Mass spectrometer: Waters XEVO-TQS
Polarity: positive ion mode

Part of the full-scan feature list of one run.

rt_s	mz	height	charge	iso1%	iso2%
329	238.893	4.6e6	-	-	-
331	68.808	6.0e6	-	-	-
331	221.796	4.3e6	-	-	-
333	280.065	5.0e6	-	-	-
333	266.939	5.0e6	-	-	-
333	279.937	4.8e6	-	-	-
333	221.924	4.7e6	-	-	-
333	239.277	4.1e6	-	-	-
335	228.007	4.7e7	-	-	-
335	227.943	4.6e7	-	-	-
335	228.071	4.5e7	-	-	-
335	228.135	4.5e7	-	-	-
335	227.879	4.4e7	-	-	-
335	228.199	4.4e7	-	-	-
335	228.263	4.3e7	-	-	-
335	228.327	4.2e7	-	-	-
335	228.391	4.0e7	-	-	-
335	228.455	3.9e7	-	-	-
335	227.815	3.6e7	-	-	-
335	227.751	3.5e7	-	-	-
335	250.162	2.6e7	-	-	-
335	228.519	2.6e7	-	-	-
335	250.034	2.5e7	-	-	-
335	227.687	2.5e7	-	-	-
335	249.970	2.2e7	-	-	-
335	250.098	2.1e7	-	-	-
335	250.227	2.1e7	-	-	-
335	249.842	1.9e7	-	-	-
335	249.906	1.8e7	-	-	-
335	250.291	1.7e7	-	-	-
335	250.483	1.7e7	-	-	-
335	100.188	1.7e7	-	-	-
335	249.714	1.7e7	-	-	-
335	100.252	1.5e7	-	-	-
335	249.650	1.3e7	-	-	-
335	74.187	8.2e6	-	-	-
335	266.363	6.4e6	-	-	-
337	99.548	8.6e6	-	-	-
337	266.235	8.2e6	-	-	-
337	266.107	8.2e6	-	-	-
337	177.739	8.0e6	-	-	-
337	73.739	7.9e6	-	-	-
337	265.978	6.6e6	-	-	-
337	266.042	6.6e6	-	-	-
337	266.171	6.3e6	-	-	-
337	265.850	6.3e6	-	-	-
337	265.914	6.1e6	-	-	-
337	265.722	5.1e6	-	-	-
337	55.743	4.6e6	-	-	-
337	193.684	3.6e6	-	-	-
340	233.898	1.0e7	-	-	-
340	233.706	1.0e7	-	-	-
340	234.026	9.6e6	-	-	-
340	234.154	8.5e6	-	-	-
340	233.770	8.4e6	-	-	-
340	233.834	8.1e6	-	-	-
340	69.192	6.7e6	-	-	-
340	233.642	5.8e6	-	-	-
340	68.744	5.5e6	-	-	-
340	128.814	5.4e6	-	-	-
340	129.199	4.4e6	-	-	-
340	68.551	4.3e6	-	-	-
340	267.067	4.2e6	-	-	-
342	219.298	5.6e7	-	-	-
342	219.042	5.5e7	-	-	-
342	219.234	5.3e7	-	-	-
342	219.106	5.3e7	-	-	-
342	219.170	5.3e7	-	-	-
342	218.978	5.2e7	-	-	-
342	219.362	4.9e7	-	-	-
342	218.850	4.9e7	-	-	-
342	218.914	4.7e7	-	-	-
342	219.426	4.4e7	-	-	-
342	218.786	3.8e7	-	-	-
342	218.722	3.4e7	-	-	-
342	219.490	3.0e7	-	-	-
342	99.804	1.4e7	-	-	-
342	178.060	1.1e7	-	-	-
342	177.867	1.0e7	-	-	-
342	220.259	8.3e6	-	-	-
342	234.090	6.1e6	-	-	-
342	150.075	4.8e6	-	-	-
342	279.681	4.8e6	-	-	-
342	129.007	4.3e6	-	-	-
342	253.044	4.2e6	-	-	-
342	160.962	3.5e6	-	-	-
344	279.169	1.7e7	-	-	-
344	146.617	1.2e7	-	-	-
344	99.676	1.2e7	-	-	-
344	68.936	6.1e6	-	-	-
344	171.400	4.8e6	-	-	-
344	114.021	3.8e6	-	-	-
344	195.221	3.2e6	-	-	-
346	100.060	1.7e7	-	-	-
346	100.380	8.7e6	-	-	-
346	275.711	5.9e6	-	-	-
346	171.080	5.4e6	-	-	-
346	239.085	4.7e6	-	-	-
346	308.623	4.4e6	-	-	-
346	235.371	4.2e6	-	-	-
346	233.514	4.1e6	-	-	-
346	195.734	3.4e6	-	-	-
348	178.124	1.0e7	-	-	-
348	358.502	7.0e6	-	-	-
348	309.007	6.1e6	-	-	-
348	69.064	5.7e6	-	-	-
348	69.000	5.6e6	-	-	-
348	171.336	5.1e6	-	-	-
348	170.887	5.0e6	-	-	-
348	217.377	4.4e6	-	-	-
348	195.926	3.6e6	-	-	-
350	329.433	3.3e7	-	-	-
350	329.369	3.3e7	-	-	-
350	342.943	3.2e7	-	-	-
350	343.263	3.1e7	-	-	-
350	343.071	3.1e7	-	-	-
350	343.327	3.0e7	-	-	-
350	343.135	2.9e7	-	-	-
350	343.199	2.9e7	-	-	-
350	343.007	2.8e7	-	-	-
350	329.497	2.5e7	-	-	-
350	342.815	2.4e7	-	-	-
350	343.455	2.3e7	-	-	-
350	342.879	2.2e7	-	-	-
350	73.931	8.4e6	-	-	-
350	146.425	7.2e6	-	-	-
350	216.929	6.0e6	-	-	-
350	149.819	5.8e6	-	-	-
350	216.801	5.6e6	-	-	-
350	239.021	5.4e6	-	-	-
350	171.144	5.2e6	-	-	-
350	222.372	3.9e6	-	-	-
352	99.868	1.5e7	-	-	-
352	279.425	1.3e7	-	-	-
352	217.121	7.9e6	-	-	-
352	217.185	7.0e6	-	-	-
352	73.611	6.3e6	-	-	-
352	216.993	6.0e6	-	-	-
352	217.057	5.8e6	-	-	-
352	239.213	5.7e6	-	-	-
352	226.726	5.4e6	-	-	-
352	238.829	5.0e6	-	-	-
352	150.139	4.9e6	-	-	-
352	128.942	4.6e6	-	-	-
352	238.893	4.6e6	-	-	-
352	150.267	4.3e6	-	-	-
352	361.319	4.2e6	-	-	-
352	170.695	3.5e6	-	-	-
354	178.316	1.0e7	-	-	-
354	361.127	6.5e6	-	-	-
354	279.553	6.4e6	-	-	-
354	361.191	5.6e6	-	-	-
354	239.149	5.1e6	-	-	-
354	279.873	4.9e6	-	-	-
354	308.687	3.7e6	-	-	-
356	99.612	1.0e7	-	-	-
356	177.803	9.0e6	-	-	-
356	279.617	6.9e6	-	-	-
356	216.865	6.5e6	-	-	-
356	222.116	5.9e6	-	-	-
356	150.203	5.7e6	-	-	-
356	297.098	4.4e6	-	-	-
356	308.879	4.2e6	-	-	-
356	118.120	3.6e6	-	-	-
358	194.005	1.6e7	-	-	-
358	194.197	1.5e7	-	-	-
358	194.133	1.5e7	-	-	-
358	194.261	1.5e7	-	-	-
358	194.069	1.3e7	-	-	-
358	193.876	1.3e7	-	-	-
358	193.941	1.3e7	-	-	-
358	194.325	1.1e7	-	-	-
358	100.316	1.1e7	-	-	-
358	194.389	9.7e6	-	-	-
358	279.489	7.8e6	-	-	-
358	278.529	7.6e6	-	-	-
358	55.871	6.2e6	-	-	-
358	265.786	6.0e6	-	-	-
358	56.063	5.7e6	-	-	-
358	309.071	5.6e6	-	-	-
358	266.427	5.5e6	-	-	-
358	265.658	5.4e6	-	-	-
358	100.445	5.1e6	-	-	-
358	337.308	4.6e6	-	-	-
360	214.112	3.8e7	-	-	-
360	213.983	3.4e7	-	-	-
360	214.304	3.3e7	-	-	-
360	278.721	1.7e7	-	-	-
360	99.932	1.5e7	-	-	-
360	279.361	1.4e7	-	-	-
360	177.996	1.3e7	-	-	-
360	320.981	1.2e7	-	-	-
360	321.237	1.1e7	-	-	-
360	321.109	1.1e7	-	-	-
360	321.301	1.0e7	-	-	-
360	320.853	9.2e6	-	-	-
360	321.045	8.8e6	-	-	-
360	320.917	8.5e6	-	-	-
360	320.789	8.5e6	-	-	-
360	321.557	6.1e6	-	-	-
360	280.258	5.8e6	-	-	-
360	320.725	5.8e6	-	-	-
360	309.199	5.0e6	-	-	-
360	279.745	5.0e6	-	-	-
360	55.679	4.5e6	-	-	-
362	358.822	1.2e7	-	-	-
362	359.014	1.0e7	-	-	-
362	358.886	1.0e7	-	-	-
362	359.782	7.4e6	-	-	-
362	360.486	6.9e6	-	-	-
362	251.827	6.1e6	-	-	-
362	359.526	5.5e6	-	-	-
364	359.078	1.2e7	-	-	-
364	359.270	9.5e6	-	-	-
364	360.038	7.9e6	-	-	-
364	359.846	7.9e6	-	-	-
364	359.398	7.5e6	-	-	-
364	359.206	7.3e6	-	-	-
364	253.556	6.3e6	-	-	-
364	280.322	6.3e6	-	-	-
364	251.763	6.3e6	-	-	-
364	280.386	6.0e6	-	-	-
364	360.871	5.9e6	-	-	-
364	361.703	4.5e6	-	-	-
364	195.093	4.5e6	-	-	-
364	345.056	4.2e6	-	-	-
366	358.950	9.8e6	-	-	-
366	360.743	9.5e6	-	-	-
366	359.142	9.2e6	-	-	-
366	360.102	9.1e6	-	-	-
366	360.615	8.8e6	-	-	-
366	359.974	8.8e6	-	-	-
366	359.910	7.9e6	-	-	-
366	360.166	7.9e6	-	-	-
366	358.566	7.7e6	-	-	-
366	360.935	7.7e6	-	-	-
366	358.630	7.3e6	-	-	-
366	360.230	7.3e6	-	-	-
366	359.654	7.1e6	-	-	-
366	360.550	7.1e6	-	-	-
366	251.891	6.4e6	-	-	-
366	252.083	6.2e6	-	-	-
366	251.635	5.6e6	-	-	-
366	361.959	5.5e6	-	-	-
366	251.699	4.9e6	-	-	-
368	343.199	2.2e7	-	-	-
368	342.751	1.8e7	-	-	-
368	99.740	1.5e7	-	-	-
368	342.687	1.3e7	-	-	-
368	342.623	1.1e7	-	-	-
368	276.159	1.0e7	-	-	-
368	359.334	9.8e6	-	-	-
368	276.031	8.4e6	-	-	-
368	328.216	8.1e6	-	-	-
368	251.955	7.5e6	-	-	-
368	359.718	7.3e6	-	-	-
368	275.839	7.0e6	-	-	-
368	359.462	6.7e6	-	-	-
368	361.063	6.1e6	-	-	-
368	252.019	5.5e6	-	-	-
368	252.212	5.5e6	-	-	-
368	253.748	5.4e6	-	-	-
370	100.124	1.6e7	-	-	-
370	99.996	1.6e7	-	-	-
370	308.239	1.2e7	-	-	-
370	328.152	1.0e7	-	-	-
370	321.365	9.6e6	-	-	-
370	275.967	9.4e6	-	-	-
370	321.173	9.4e6	-	-	-
370	321.493	9.0e6	-	-	-
370	275.903	8.5e6	-	-	-
370	330.649	6.2e6	-	-	-
370	330.841	5.9e6	-	-	-
370	331.225	5.7e6	-	-	-
372	326.807	7.7e7	-	-	-
372	327.128	7.7e7	-	-	-
372	327.192	7.2e7	-	-	-
372	326.743	6.9e7	-	-	-
372	326.679	6.7e7	-	-	-
372	327.256	6.3e7	-	-	-
372	326.615	6.0e7	-	-	-
372	115.878	5.6e7	-	-	-
372	116.006	5.5e7	-	-	-
372	116.070	5.2e7	-	-	-
372	327.320	5.2e7	-	-	-
372	326.551	5.2e7	-	-	-
372	116.135	4.8e7	-	-	-
372	115.942	4.7e7	-	-	-
372	116.199	4.6e7	-	-	-
372	115.750	4.6e7	-	-	-
372	115.686	4.6e7	-	-	-
372	328.856	4.5e7	-	-	-
372	116.263	4.4e7	-	-	-
372	115.814	4.4e7	-	-	-
372	329.113	4.4e7	-	-	-
372	329.177	4.4e7	-	-	-
372	329.048	4.4e7	-	-	-
372	328.920	4.3e7	-	-	-
372	328.984	4.2e7	-	-	-
372	328.728	4.0e7	-	-	-
372	115.622	3.9e7	-	-	-
372	327.384	3.9e7	-	-	-
372	328.664	3.8e7	-	-	-
372	329.241	3.7e7	-	-	-
372	326.487	3.6e7	-	-	-
372	116.327	3.2e7	-	-	-
372	328.600	3.1e7	-	-	-
372	328.536	3.0e7	-	-	-
372	328.472	2.6e7	-	-	-
372	327.448	2.6e7	-	-	-
372	326.423	2.0e7	-	-	-
372	327.512	1.8e7	-	-	-
374	328.792	4.6e7	-	-	-
374	329.305	3.1e7	-	-	-
376	330.201	2.0e7	-	-	-
376	330.265	2.0e7	-	-	-
376	330.009	1.9e7	-	-	-
376	357.157	1.9e7	-	-	-
376	329.945	1.8e7	-	-	-
376	330.073	1.8e7	-	-	-
376	330.329	1.8e7	-	-	-
384	146.745	2.6e7	-	-	-
384	219.298	2.2e7	-	-	-
384	218.914	2.1e7	-	-	-
384	219.106	1.9e7	-	-	-
384	279.233	1.7e7	-	-	-
384	279.169	1.6e7	-	-	-
384	279.297	1.6e7	-	-	-
384	279.105	1.5e7	-	-	-
384	218.722	1.5e7	-	-	-
384	278.849	1.3e7	-	-	-
384	278.913	1.3e7	-	-	-
384	278.657	1.2e7	-	-	-
384	278.721	1.2e7	-	-	-
384	279.361	1.1e7	-	-	-
384	144.376	1.0e7	-	-	-
384	178.060	7.8e6	-	-	-
384	279.489	7.4e6	-	-	-
386	146.681	2.5e7	-	-	-
386	146.809	2.4e7	-	-	-
388	371.243	1.8e7	-	-	-
388	371.051	1.7e7	-	-	-
388	371.179	1.7e7	-	-	-
388	371.115	1.6e7	-	-	-
388	370.987	1.6e7	-	-	-
388	371.307	1.6e7	-	-	-
388	370.731	1.1e7	-	-	-
391	145.336	2.2e7	-	-	-
391	370.923	1.7e7	-	-	-
391	370.859	1.6e7	-	-	-
391	147.258	1.4e7	-	-	-
391	370.795	1.4e7	-	-	-
391	371.435	1.2e7	-	-	-
391	370.667	9.2e6	-	-	-
393	146.937	2.8e7	-	-	-
395	279.425	1.0e7	-	-	-
397	55.999	1.6e7	-	-	-
397	55.807	1.3e7	-	-	-
399	308.111	4.3e7	-	-	-
399	307.983	4.1e7	-	-	-
399	308.047	3.9e7	-	-	-
399	308.303	3.9e7	-	-	-
399	308.367	3.8e7	-	-	-
399	308.239	3.8e7	-	-	-
399	307.855	3.7e7	-	-	-
399	307.919	3.7e7	-	-	-
399	308.175	3.5e7	-	-	-
399	307.727	3.1e7	-	-	-
399	307.791	3.0e7	-	-	-
399	657.747	2.7e7	-	-	-
399	308.431	2.6e7	-	-	-
399	308.495	2.5e7	-	-	-
399	658.707	2.5e7	-	-	-
399	658.771	2.5e7	-	-	-
399	659.091	2.2e7	-	-	-
399	308.559	2.2e7	-	-	-
399	658.195	2.1e7	-	-	-
399	658.451	1.8e7	-	-	-
399	658.259	1.7e7	-	-	-
399	659.219	1.6e7	-	-	-
399	308.623	1.6e7	-	-	-
399	308.687	1.4e7	-	-	-
399	659.347	1.3e7	-	-	-
401	655.058	7.3e7	-	-	-
401	655.122	7.3e7	-	-	-
401	654.610	6.6e7	-	-	-
401	656.466	5.9e7	-	-	-
401	654.545	5.7e7	-	-	-
401	655.250	5.7e7	-	-	-
401	657.234	5.1e7	-	-	-
401	655.314	4.9e7	-	-	-
401	657.298	4.6e7	-	-	-
401	655.954	4.0e7	-	-	-
401	657.362	3.9e7	-	-	-
401	655.890	3.8e7	-	-	-
401	655.378	3.7e7	-	-	-
401	362.343	3.5e7	-	-	-
401	657.490	3.4e7	-	-	-
401	657.426	3.4e7	-	-	-
401	655.442	3.2e7	-	-	-
